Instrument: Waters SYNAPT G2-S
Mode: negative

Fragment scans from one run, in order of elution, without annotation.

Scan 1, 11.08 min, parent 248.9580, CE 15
strong, >15%: 181.072	158.137	237.085	144.895	160.986

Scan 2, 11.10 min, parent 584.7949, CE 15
strong, >15%: 112.986	180.977	180.972
weak, <15%: 208.943	264.932	144.925	311.161	248.960	255.228	416.732

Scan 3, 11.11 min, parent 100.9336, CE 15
strong, >15%: 100.935

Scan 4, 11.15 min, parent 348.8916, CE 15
strong, >15%: 108.072	227.072	285.794	198.950	145.041	235.125	304.319	112.989	241.214	100.931

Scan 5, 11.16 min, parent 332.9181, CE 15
strong, >15%: 192.033	150.807	304.148	102.948	272.086	100.933	217.028	201.089	101.935	265.046

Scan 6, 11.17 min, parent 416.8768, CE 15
strong, >15%: 112.985	94.903	343.246	112.990	342.764	374.244	272.121	89.024	100.933	152.931

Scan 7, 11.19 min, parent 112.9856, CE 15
strong, >15%: 83.926	87.124	51.037	57.077	62.021	102.889	96.054	86.988	70.954	94.124

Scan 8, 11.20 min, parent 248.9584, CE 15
strong, >15%: 103.921	94.099	195.010	83.929	100.930

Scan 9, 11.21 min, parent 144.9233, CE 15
strong, >15%: 142.065

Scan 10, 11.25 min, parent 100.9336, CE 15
strong, >15%: 83.932	76.663

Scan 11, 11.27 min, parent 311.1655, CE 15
strong, >15%: 183.011	311.165
weak, <15%: 119.050	184.017	197.027	185.010	170.006	205.158	184.009

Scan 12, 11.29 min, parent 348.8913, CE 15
strong, >15%: 112.986	265.148	223.075	122.032	159.043	271.887	304.101	161.107	214.004	200.859

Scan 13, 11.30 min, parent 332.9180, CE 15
strong, >15%: 265.043	224.078	112.986	124.945	187.086	272.077	251.125	257.077	102.951

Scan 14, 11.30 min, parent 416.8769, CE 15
strong, >15%: 370.958	112.986	311.169	125.033	349.072	359.195	100.931	104.953	104.932	233.158

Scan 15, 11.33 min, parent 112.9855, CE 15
strong, >15%: 70.076	54.990	99.882	108.065	92.972	57.074	65.988	72.016

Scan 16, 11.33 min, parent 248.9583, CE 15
strong, >15%: 175.074	165.017	232.996

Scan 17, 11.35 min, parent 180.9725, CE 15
strong, >15%: 120.054	119.050

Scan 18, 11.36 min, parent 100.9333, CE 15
strong, >15%: 75.147

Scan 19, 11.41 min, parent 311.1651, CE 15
strong, >15%: 183.011	311.165
weak, <15%: 119.050	184.012	170.003	185.008	197.026	120.053

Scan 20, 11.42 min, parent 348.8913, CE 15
strong, >15%: 112.986	176.962	268.133	195.064	265.148	265.138	226.792	166.029	61.988	217.964

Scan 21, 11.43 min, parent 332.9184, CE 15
strong, >15%: 112.985	265.041	148.995	141.915	190.006	157.012	205.048	169.042	236.094	270.093

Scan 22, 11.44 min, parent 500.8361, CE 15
strong, >15%: 112.985
weak, <15%: 203.996	334.915	350.956	166.946	370.914	265.143	286.869	417.238	221.018

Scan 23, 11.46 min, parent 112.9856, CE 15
strong, >15%: 74.068	54.902	93.020	81.868	66.064	69.970	71.042	60.991	98.871	84.964

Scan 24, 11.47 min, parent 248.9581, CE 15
strong, >15%: 175.981	131.036	191.988	235.114

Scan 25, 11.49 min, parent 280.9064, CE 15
strong, >15%: 226.028	191.483	112.982

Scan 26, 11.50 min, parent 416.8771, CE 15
strong, >15%: 100.933	270.102	143.110	155.047	112.986	129.018	235.100

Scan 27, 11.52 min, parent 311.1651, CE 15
strong, >15%: 183.011	311.165
weak, <15%: 119.050	184.014	184.018	185.008

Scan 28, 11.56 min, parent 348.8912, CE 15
strong, >15%: 224.060	112.986	158.072	141.034	283.264	193.191	307.091	307.789	100.933

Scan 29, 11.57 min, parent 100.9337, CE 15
strong, >15%: 100.933	83.930	84.074	77.961

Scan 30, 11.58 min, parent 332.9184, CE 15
strong, >15%: 139.036	189.126	181.066	271.077	159.065	245.042	180.976	271.051	274.035	112.988
